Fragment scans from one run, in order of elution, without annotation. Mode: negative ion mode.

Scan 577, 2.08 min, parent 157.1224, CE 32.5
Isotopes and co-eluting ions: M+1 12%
strong (>30%): 157.1223
medium (5-30%): 59.0124 98.9375 113.0956 113.9247
weak (<5%): 57.0328 84.0099 92.0997 114.9326 139.0748

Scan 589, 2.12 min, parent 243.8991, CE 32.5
strong (>30%): 61.9869
medium (5-30%): 197.9056 243.8983
weak (<5%): 115.9196 151.9125

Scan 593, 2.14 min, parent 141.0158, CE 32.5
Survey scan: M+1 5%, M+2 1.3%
strong (>30%): 59.0123

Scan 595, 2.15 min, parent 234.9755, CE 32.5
strong (>30%): 59.0123
medium (5-30%): 207.9517
weak (<5%): 131.9714 148.9376 175.9617 190.9855

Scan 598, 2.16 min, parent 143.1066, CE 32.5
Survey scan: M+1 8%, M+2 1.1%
strong (>30%): 143.1066
medium (5-30%): 85.0029 115.9196 125.0596
weak (<5%): 52.0639 54.0151 59.0122 61.0165 71.0487 73.0280 83.0487 97.0645 99.0801 99.9244 125.0344

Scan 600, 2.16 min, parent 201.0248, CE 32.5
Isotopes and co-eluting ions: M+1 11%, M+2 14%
strong (>30%): 59.0123
medium (5-30%): 157.0344 201.0249
weak (<5%): 99.9242 159.0137

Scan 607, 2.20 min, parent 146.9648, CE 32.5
strong (>30%): 61.9868

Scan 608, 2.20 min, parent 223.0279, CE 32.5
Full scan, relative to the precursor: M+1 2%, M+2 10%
strong (>30%): 223.0278
medium (5-30%): 61.9867 107.0302
weak (<5%): 59.0120 72.0959 74.9893 84.0531 115.0133 215.8343

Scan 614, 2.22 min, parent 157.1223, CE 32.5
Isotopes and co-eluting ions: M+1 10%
strong (>30%): 157.1222
medium (5-30%): 59.0124 98.9375 113.9248
weak (<5%): 71.0483 92.1006 113.0959 114.9325 115.0507 139.0749 144.9070

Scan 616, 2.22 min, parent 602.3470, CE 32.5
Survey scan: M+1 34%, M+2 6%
strong (>30%): 303.2338
medium (5-30%): 61.9865 78.0100 89.9690 105.0500 126.0421 188.8371 206.2376 251.2023

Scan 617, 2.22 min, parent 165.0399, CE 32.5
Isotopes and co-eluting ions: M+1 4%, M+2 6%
strong (>30%): 149.0084
medium (5-30%): 74.9892 165.0398
weak (<5%): 91.0204 92.9999

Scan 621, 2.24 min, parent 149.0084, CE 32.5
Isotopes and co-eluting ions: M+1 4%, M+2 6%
strong (>30%): 149.0082
medium (5-30%): 61.9867 63.9912 65.0129 65.9971 131.0601

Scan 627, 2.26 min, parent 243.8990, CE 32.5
strong (>30%): 61.9868 197.9057
medium (5-30%): 243.8987
weak (<5%): 115.9195

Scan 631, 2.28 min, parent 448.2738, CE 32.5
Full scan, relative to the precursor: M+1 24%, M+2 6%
strong (>30%): 80.9637 404.2852
medium (5-30%): 90.9849 274.2658 283.0552 283.0836 297.7645 396.0547 446.0792 448.2681
weak (<5%): 66.9826

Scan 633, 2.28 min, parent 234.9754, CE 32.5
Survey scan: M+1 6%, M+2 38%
strong (>30%): 59.0123
medium (5-30%): 207.9514
weak (<5%): 148.9379

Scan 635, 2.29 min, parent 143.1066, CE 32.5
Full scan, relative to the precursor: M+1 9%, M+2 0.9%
strong (>30%): 143.1066
medium (5-30%): 85.0030 99.0800 115.9193
weak (<5%): 56.9655 57.0331 59.0123 61.0168 69.9298 71.0487 83.0486 99.9244 124.0669 125.0594

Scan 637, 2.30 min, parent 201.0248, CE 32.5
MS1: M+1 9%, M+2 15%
strong (>30%): 59.0124
medium (5-30%): 157.0344 201.0247
weak (<5%): 99.9245 159.0139

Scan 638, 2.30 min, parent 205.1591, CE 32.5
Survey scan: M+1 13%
strong (>30%): 205.1590
weak (<5%): 92.1028

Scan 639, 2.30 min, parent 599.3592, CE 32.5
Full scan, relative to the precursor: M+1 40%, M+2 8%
strong (>30%): 59.0124 221.1179 277.1809 599.3611
medium (5-30%): 87.0436 120.0672 205.1589 291.1599 339.1834 347.2225 381.1927
weak (<5%): 111.9459 156.9406 186.0216 209.7667 319.8342 530.9481

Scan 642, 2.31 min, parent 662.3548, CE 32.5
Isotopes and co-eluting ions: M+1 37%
strong (>30%): 61.9868
medium (5-30%): 92.1012
weak (<5%): 68.0511 101.0525 324.2592 421.2869

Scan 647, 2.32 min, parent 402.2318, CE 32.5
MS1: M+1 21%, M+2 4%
strong (>30%): 80.9637
medium (5-30%): 68.0476 73.0366 131.9690 144.9525 283.1271 283.1630 381.9776 382.1190 402.2333

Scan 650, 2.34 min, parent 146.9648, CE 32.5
strong (>30%): 61.9869

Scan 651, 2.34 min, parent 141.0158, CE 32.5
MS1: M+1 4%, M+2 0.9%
strong (>30%): 59.0124

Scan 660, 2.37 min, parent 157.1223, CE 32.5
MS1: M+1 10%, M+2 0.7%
strong (>30%): 157.1222
medium (5-30%): 59.0123 98.9376 113.9250
weak (<5%): 92.0994 113.0961 114.9327

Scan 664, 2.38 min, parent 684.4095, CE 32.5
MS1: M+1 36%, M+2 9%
strong (>30%): 115.0385 255.2325
medium (5-30%): 59.0123 68.9089 344.4004 516.8198

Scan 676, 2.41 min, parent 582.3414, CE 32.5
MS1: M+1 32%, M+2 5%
strong (>30%): 115.0387 255.2332
medium (5-30%): 59.0124 101.0816 281.2477 283.2557
weak (<5%): 52.0019

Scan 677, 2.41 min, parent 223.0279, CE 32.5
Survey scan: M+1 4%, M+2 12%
strong (>30%): 223.0277
weak (<5%): 62.7374 72.8756 179.3236

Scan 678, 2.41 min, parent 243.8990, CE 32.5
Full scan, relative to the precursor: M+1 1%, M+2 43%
strong (>30%): 61.9869 197.9057
medium (5-30%): 115.9194 243.8987
weak (<5%): 73.9474 154.8996 187.1814

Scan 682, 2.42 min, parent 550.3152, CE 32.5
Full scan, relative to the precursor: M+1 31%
strong (>30%): 115.0386 255.2329
medium (5-30%): 59.0124 268.9079 429.7140 536.1005

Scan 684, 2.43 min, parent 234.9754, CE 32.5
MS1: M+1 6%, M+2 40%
strong (>30%): 59.0123
medium (5-30%): 207.9520
weak (<5%): 131.9713 148.9379

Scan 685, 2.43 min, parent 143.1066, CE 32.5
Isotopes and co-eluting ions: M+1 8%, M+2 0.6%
strong (>30%): 143.1066
medium (5-30%): 85.0027 99.0799 115.9194
weak (<5%): 59.0124 83.0486 92.0989 92.1037 95.9663 99.9242 125.0597

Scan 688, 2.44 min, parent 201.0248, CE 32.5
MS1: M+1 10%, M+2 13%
strong (>30%): 59.0124
medium (5-30%): 99.9243 157.0343 201.0249
weak (<5%): 92.1034 159.0142

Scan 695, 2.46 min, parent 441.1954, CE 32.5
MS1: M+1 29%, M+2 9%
strong (>30%): 441.1955
weak (<5%): 92.1027 163.0178 243.2654 371.1173 423.1798 439.1793

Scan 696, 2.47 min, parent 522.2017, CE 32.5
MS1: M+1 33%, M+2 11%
strong (>30%): 61.9869
weak (<5%): 92.1024

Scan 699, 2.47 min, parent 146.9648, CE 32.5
strong (>30%): 61.9869

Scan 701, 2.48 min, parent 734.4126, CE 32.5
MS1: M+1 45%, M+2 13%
strong (>30%): 61.9868
medium (5-30%): 123.8715 178.1025 232.1793 393.0876
weak (<5%): 52.9759

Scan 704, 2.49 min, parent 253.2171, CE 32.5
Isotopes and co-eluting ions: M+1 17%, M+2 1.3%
strong (>30%): 253.2171
weak (<5%): 52.0774

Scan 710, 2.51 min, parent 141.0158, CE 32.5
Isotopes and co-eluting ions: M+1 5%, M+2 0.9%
strong (>30%): 59.0124

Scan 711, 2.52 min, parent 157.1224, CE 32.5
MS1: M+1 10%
strong (>30%): 113.9249 157.1223
medium (5-30%): 59.0124 98.9377
weak (<5%): 64.9518 111.0803 113.0958 114.9328

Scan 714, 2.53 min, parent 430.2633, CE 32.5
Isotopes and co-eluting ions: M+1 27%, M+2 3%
strong (>30%): 80.9637
medium (5-30%): 92.0996 430.2626
weak (<5%): 96.0449 206.9377

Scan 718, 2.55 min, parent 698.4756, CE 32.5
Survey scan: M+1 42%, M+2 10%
strong (>30%): 61.9869
medium (5-30%): 58.0522 92.0987 92.1039 280.9857 361.0505

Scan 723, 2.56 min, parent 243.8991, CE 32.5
strong (>30%): 61.9869 197.9055
medium (5-30%): 243.8998
weak (<5%): 92.1019 115.9193 230.0091

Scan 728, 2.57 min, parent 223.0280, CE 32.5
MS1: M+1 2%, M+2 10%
strong (>30%): 223.0278
medium (5-30%): 59.0124 61.9870 74.9891
weak (<5%): 168.0652

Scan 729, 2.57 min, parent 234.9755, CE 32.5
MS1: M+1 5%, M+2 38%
strong (>30%): 59.0124
medium (5-30%): 207.9518
weak (<5%): 92.1002 131.9713 148.9381

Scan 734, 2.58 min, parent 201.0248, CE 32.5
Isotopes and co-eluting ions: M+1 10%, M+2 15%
strong (>30%): 59.0124
medium (5-30%): 99.9244 157.0345 201.0248
weak (<5%): 159.0138

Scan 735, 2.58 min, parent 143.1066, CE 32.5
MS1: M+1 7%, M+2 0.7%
strong (>30%): 143.1065
medium (5-30%): 59.0122 85.0028 92.1026 99.0801 115.9192
weak (<5%): 71.0487 78.1103 83.0487 92.0970 99.9241

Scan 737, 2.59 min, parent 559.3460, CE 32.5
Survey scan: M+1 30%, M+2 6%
strong (>30%): 59.0123 199.0789
medium (5-30%): 92.1007 269.1582 277.1813 299.1695 559.3470
weak (<5%): 55.9772 284.2670 328.1831 369.7537

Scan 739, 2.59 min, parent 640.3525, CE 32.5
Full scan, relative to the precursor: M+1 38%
strong (>30%): 61.9869
weak (<5%): 116.9273

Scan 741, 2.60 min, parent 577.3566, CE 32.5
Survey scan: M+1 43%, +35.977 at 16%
strong (>30%): 59.0123 199.0788 277.1807 559.3450
medium (5-30%): 92.1008 205.1596 247.1001 269.1576 299.1684 317.1771
weak (<5%): 177.0209 199.1154 259.1698 270.9113 396.8491

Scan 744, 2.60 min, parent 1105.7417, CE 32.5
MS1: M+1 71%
strong (>30%): 283.2640 508.3420
medium (5-30%): 224.0676 424.8435 483.7545 638.0532 1060.7712

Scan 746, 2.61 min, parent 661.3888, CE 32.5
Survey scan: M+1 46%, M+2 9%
strong (>30%): 83.0236
medium (5-30%): 58.9969 61.0799 92.0986 92.1036 144.8333 311.1304 591.3116

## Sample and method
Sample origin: Homo sapiens
Acquired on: Thermo Q Exactive Orbitrap
Material: cultured CD34+-derived reticulocytes
Extract: MeOH:MeCN:H2O (5:3:2)
Method: lipidomics, negative mode
Dataset: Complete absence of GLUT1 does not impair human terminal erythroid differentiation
